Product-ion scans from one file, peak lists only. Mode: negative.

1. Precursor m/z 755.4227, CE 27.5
strong (>30%): 209.1184 309.2074
medium (5-30%): 197.1185 210.1219 227.1290 253.0930 291.1970
weak (<5%): 59.0138 163.1132 211.1338

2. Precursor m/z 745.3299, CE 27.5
strong (>30%): 209.0821
medium (5-30%): 165.0923 210.0855 211.0874 371.1349
weak (<5%): 81.0347 125.0247 125.0610 166.0956 372.1383

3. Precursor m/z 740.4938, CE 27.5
strong (>30%): 61.9884
weak (<5%): 680.5056

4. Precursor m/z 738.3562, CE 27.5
strong (>30%): 61.9884
medium (5-30%): 209.1186
weak (<5%): 293.2123

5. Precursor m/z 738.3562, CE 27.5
strong (>30%): 61.9884

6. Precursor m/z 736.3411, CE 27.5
strong (>30%): 61.9884

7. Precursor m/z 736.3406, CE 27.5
strong (>30%): 61.9884

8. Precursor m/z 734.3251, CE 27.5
strong (>30%): 61.9884

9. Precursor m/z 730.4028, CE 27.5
strong (>30%): 61.9884

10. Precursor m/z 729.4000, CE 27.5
strong (>30%): 61.9884 99.0088 119.0505 171.1028 187.1133 197.1180 255.2345 277.2176 391.1898 557.2379

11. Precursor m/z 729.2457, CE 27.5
strong (>30%): 96.9602
weak (<5%): 79.9575

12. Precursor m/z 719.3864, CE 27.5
strong (>30%): 209.1184 273.1708
medium (5-30%): 61.9883 163.1129 210.1217 227.1289 253.0930 274.1745
weak (<5%): 59.0138 83.0504

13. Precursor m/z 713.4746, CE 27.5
strong (>30%): 713.4742
weak (<5%): 677.4987 678.5014

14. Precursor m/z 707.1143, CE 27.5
strong (>30%): 96.9603
weak (<5%): 79.9575

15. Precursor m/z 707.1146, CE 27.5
strong (>30%): 96.9603
weak (<5%): 79.9575 609.1465

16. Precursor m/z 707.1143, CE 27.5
strong (>30%): 96.9602
weak (<5%): 79.9575 609.1462

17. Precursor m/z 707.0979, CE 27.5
strong (>30%): 96.9602
medium (5-30%): 125.0246 177.0194 423.0723 441.0828
weak (<5%): 79.9575 137.0245 305.0668 609.1255

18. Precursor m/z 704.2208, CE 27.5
strong (>30%): 61.9884
weak (<5%): 59.0138

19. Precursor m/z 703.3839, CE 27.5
strong (>30%): 70.9745 77.9482 141.1567 171.1030 176.1650 221.0925 265.1946 419.4223

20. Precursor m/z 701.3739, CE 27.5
strong (>30%): 211.1341
medium (5-30%): 96.9601 119.0503 183.1388 220.1475 221.1547 236.1052 293.1756 407.1873 447.2224

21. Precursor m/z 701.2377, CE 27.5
strong (>30%): 119.0504 219.0664 339.1238
medium (5-30%): 65.0033 133.0661 175.0766 340.1273 361.1060
weak (<5%): 151.0767 220.0698

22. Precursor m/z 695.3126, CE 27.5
strong (>30%): 59.0139 695.3120
medium (5-30%): 78.9591

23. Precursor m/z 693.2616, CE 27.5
strong (>30%): 119.0504 163.0403
medium (5-30%): 96.9602 98.9560 164.0437 325.0933
weak (<5%): 85.0297 120.0538 125.0247 367.1614

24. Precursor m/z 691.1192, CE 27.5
strong (>30%): 96.9602
weak (<5%): 79.9574 593.1523

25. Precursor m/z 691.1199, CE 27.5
strong (>30%): 96.9602
weak (<5%): 79.9574

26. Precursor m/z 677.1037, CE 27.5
strong (>30%): 96.9602
weak (<5%): 79.9575 579.1360

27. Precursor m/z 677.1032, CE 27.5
strong (>30%): 96.9602
weak (<5%): 79.9575 579.1362

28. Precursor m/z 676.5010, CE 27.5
strong (>30%): 61.9884
weak (<5%): 315.2545

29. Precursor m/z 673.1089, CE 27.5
strong (>30%): 96.9602
weak (<5%): 79.9575

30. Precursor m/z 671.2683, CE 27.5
strong (>30%): 96.9603 671.2695
medium (5-30%): 59.0138 78.9589 114.9345 152.9953 255.2342 355.3402 470.5507 518.6976

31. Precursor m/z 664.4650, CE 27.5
strong (>30%): 61.9884
medium (5-30%): 59.0139 601.4690
weak (<5%): 583.4626 602.4722

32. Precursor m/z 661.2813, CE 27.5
strong (>30%): 119.0504 187.1131 323.1292
medium (5-30%): 91.0191 132.0583 135.0090 153.0196 164.0482 203.0715 337.1448

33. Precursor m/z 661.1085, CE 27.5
strong (>30%): 96.9602
weak (<5%): 79.9575

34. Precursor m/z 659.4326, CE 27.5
strong (>30%): 59.0139
medium (5-30%): 78.9592 152.9958
weak (<5%): 61.9883 70.0375 225.1145 279.2343

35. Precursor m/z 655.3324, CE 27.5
strong (>30%): 59.0139 141.0172
medium (5-30%): 61.9884
weak (<5%): 78.9591 207.1023 211.1342 225.1142 275.0604 277.2178 655.3350

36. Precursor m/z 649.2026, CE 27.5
strong (>30%): 96.9603
weak (<5%): 78.9592 79.9575

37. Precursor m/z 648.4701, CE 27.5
strong (>30%): 61.9884
weak (<5%): 59.0139 585.4749

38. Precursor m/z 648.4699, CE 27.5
strong (>30%): 61.9884
weak (<5%): 585.4745

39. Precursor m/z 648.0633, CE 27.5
strong (>30%): 271.0250 299.0198
medium (5-30%): 199.0401 285.0406 300.0233
weak (<5%): 96.9603 151.0036 227.0356 243.0303 272.0278

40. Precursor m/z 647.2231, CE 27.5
strong (>30%): 96.9602
weak (<5%): 78.9591 79.9575

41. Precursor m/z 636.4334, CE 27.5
strong (>30%): 61.9884
medium (5-30%): 59.0139 287.2233 573.4377

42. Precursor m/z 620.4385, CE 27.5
strong (>30%): 61.9884
weak (<5%): 59.0138 557.4428

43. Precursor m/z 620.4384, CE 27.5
strong (>30%): 61.9884
weak (<5%): 557.4424

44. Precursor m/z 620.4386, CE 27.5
strong (>30%): 61.9884
weak (<5%): 557.4424

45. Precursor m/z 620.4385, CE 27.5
strong (>30%): 61.9884
weak (<5%): 557.4418

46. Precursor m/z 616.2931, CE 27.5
strong (>30%): 96.9602
weak (<5%): 79.9574

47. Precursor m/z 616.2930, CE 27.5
strong (>30%): 96.9602
weak (<5%): 79.9576

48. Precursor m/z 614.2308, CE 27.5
strong (>30%): 61.9884

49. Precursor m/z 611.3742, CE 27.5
strong (>30%): 119.0504 611.3745
medium (5-30%): 135.0088 185.0971 227.0725 227.1080 267.0663 321.1141 347.1289 391.1928

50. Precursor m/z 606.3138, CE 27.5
strong (>30%): 61.9884

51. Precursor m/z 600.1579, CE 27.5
strong (>30%): 61.9884
weak (<5%): 85.0296 96.9603

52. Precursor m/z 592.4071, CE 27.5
strong (>30%): 61.9884
weak (<5%): 529.4127

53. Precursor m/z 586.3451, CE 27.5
strong (>30%): 61.9884

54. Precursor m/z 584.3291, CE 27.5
strong (>30%): 61.9884
medium (5-30%): 165.0560
weak (<5%): 150.0325 166.0592 195.0665

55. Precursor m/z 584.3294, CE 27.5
strong (>30%): 61.9884

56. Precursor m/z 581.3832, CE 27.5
strong (>30%): 80.9652
medium (5-30%): 60.9049 71.0139 94.9809 95.0777 253.3103

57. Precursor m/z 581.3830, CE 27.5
strong (>30%): 50.9221 54.0821 84.0202 110.0526 459.2303 573.0645

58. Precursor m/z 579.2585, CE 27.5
strong (>30%): 59.0138 61.9883 75.9440 78.9590 85.0296 117.9321 191.0194 339.7278 477.4428 579.2548

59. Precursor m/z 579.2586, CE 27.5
strong (>30%): 59.0138 61.9883 85.0300 88.9587 307.1924 369.0639 399.0690 448.6677 489.1060 579.2608

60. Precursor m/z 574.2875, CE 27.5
strong (>30%): 61.9884

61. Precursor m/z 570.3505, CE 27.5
strong (>30%): 61.9884

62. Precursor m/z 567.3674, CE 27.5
strong (>30%): 145.9476 268.0386 297.3499 404.2551 475.2049

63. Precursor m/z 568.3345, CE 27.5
strong (>30%): 61.9884

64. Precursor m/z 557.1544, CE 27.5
strong (>30%): 96.9602
weak (<5%): 59.0139 79.9575 415.1980

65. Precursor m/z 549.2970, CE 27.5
strong (>30%): 96.9602
weak (<5%): 79.9575

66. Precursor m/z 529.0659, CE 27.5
strong (>30%): 96.9602
weak (<5%): 79.9574

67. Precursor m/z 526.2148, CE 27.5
strong (>30%): 61.9884
medium (5-30%): 96.9603

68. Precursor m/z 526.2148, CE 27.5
strong (>30%): 61.9884

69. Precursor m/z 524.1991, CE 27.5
strong (>30%): 61.9884

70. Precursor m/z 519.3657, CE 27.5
strong (>30%): 61.9884
weak (<5%): 102.0562 456.3696

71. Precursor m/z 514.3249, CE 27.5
strong (>30%): 61.9884

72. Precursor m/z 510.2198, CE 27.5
strong (>30%): 61.9884

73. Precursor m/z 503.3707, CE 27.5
strong (>30%): 61.9884
weak (<5%): 69.4788

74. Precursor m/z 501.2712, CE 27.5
strong (>30%): 59.0139

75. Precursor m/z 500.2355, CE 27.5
strong (>30%): 61.9884
medium (5-30%): 59.0139

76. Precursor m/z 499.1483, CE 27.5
strong (>30%): 96.9602
medium (5-30%): 78.9592 85.0296 96.9695 191.0199 209.0302
weak (<5%): 71.0139 79.9574

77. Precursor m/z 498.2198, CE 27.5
strong (>30%): 61.9884
medium (5-30%): 59.0139
weak (<5%): 69.3665

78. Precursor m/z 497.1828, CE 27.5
strong (>30%): 88.9881
medium (5-30%): 313.7209 344.9450 437.2081 448.2979

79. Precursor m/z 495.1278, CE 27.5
strong (>30%): 383.0774 413.1247
medium (5-30%): 149.0249 209.1186 211.1338 286.0114 355.0829 398.1007 414.1278
weak (<5%): 175.0037

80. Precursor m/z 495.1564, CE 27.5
strong (>30%): 234.0536 368.1266 437.1971
medium (5-30%): 119.0508 137.9961 163.0036 163.0401 219.0655 369.1295 438.1999

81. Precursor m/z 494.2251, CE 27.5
strong (>30%): 61.9884
weak (<5%): 59.0139

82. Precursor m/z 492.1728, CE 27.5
strong (>30%): 61.9884
medium (5-30%): 59.0139 96.9603 267.1236
weak (<5%): 71.0138 75.0089 85.0296 89.0246 386.1521 474.1849

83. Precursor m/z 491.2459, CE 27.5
strong (>30%): 234.0536 422.1739 491.2444
medium (5-30%): 119.0506 151.0040 163.0404 187.1131 189.0925 235.0611 301.1447

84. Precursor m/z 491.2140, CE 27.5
strong (>30%): 59.0139 71.0139 85.0296 93.0347 113.0247 121.0297 137.0247 165.1287 207.1028 491.2109

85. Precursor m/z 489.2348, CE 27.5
strong (>30%): 59.0139
medium (5-30%): 285.0409

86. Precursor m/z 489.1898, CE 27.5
strong (>30%): 187.1131 219.0663 407.1866
medium (5-30%): 59.0139 132.0583 133.0662 151.0764 164.0483 175.0768 408.1906

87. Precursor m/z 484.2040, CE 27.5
strong (>30%): 61.9884

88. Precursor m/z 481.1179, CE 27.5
strong (>30%): 135.0091 187.1130 323.1294 421.0975
medium (5-30%): 91.0191 132.0582 153.0195 164.0481 379.0863 422.1004

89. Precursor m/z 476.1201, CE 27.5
strong (>30%): 59.0139 71.0139 75.0088 85.0296 113.0247 121.0297 122.0250 476.1235
medium (5-30%): 99.0089 353.0876

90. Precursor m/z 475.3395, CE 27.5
strong (>30%): 61.9884
medium (5-30%): 59.0139

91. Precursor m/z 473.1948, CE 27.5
strong (>30%): 135.0090 255.1758 391.1922
medium (5-30%): 59.0139 91.0191 153.0196 200.1209 232.1110 256.1796 392.1959

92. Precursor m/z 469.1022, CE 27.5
strong (>30%): 96.9602
weak (<5%): 78.9591 79.9574 209.0822

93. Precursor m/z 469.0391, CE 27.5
strong (>30%): 96.9602 209.0304
medium (5-30%): 85.0296
weak (<5%): 57.0344 59.0138 69.9920 71.0139 133.0145 191.0202 371.0634

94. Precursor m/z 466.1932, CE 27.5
strong (>30%): 61.9884
weak (<5%): 59.0138

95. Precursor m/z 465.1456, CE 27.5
strong (>30%): 187.1130 219.0663 407.1868
medium (5-30%): 119.0503 132.0582 133.0661 151.0769 164.0478 175.1131 408.1898

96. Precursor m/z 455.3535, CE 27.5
strong (>30%): 455.3533
weak (<5%): 419.1888

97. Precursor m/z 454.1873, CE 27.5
strong (>30%): 61.9884
medium (5-30%): 71.5439 77.7942 85.8307 110.5438

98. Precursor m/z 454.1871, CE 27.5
strong (>30%): 61.9884 69.2284
medium (5-30%): 62.5407 63.7881 96.2835 130.7515 134.5151 178.3229 378.8886

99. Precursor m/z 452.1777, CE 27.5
strong (>30%): 61.9884
medium (5-30%): 59.0139 183.1391 227.1291
weak (<5%): 165.1286 389.1823

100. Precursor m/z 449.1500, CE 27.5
strong (>30%): 119.0504 391.1919
medium (5-30%): 271.1342 289.1450 392.1951
weak (<5%): 59.0138 120.0536 130.0428 145.0662 227.1440

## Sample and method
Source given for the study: Rhynchosia volubilis
Mass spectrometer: Q Exactive
Data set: Reference metabolome of Rhynchosia volubilis, several tissues, redundant spectra removed
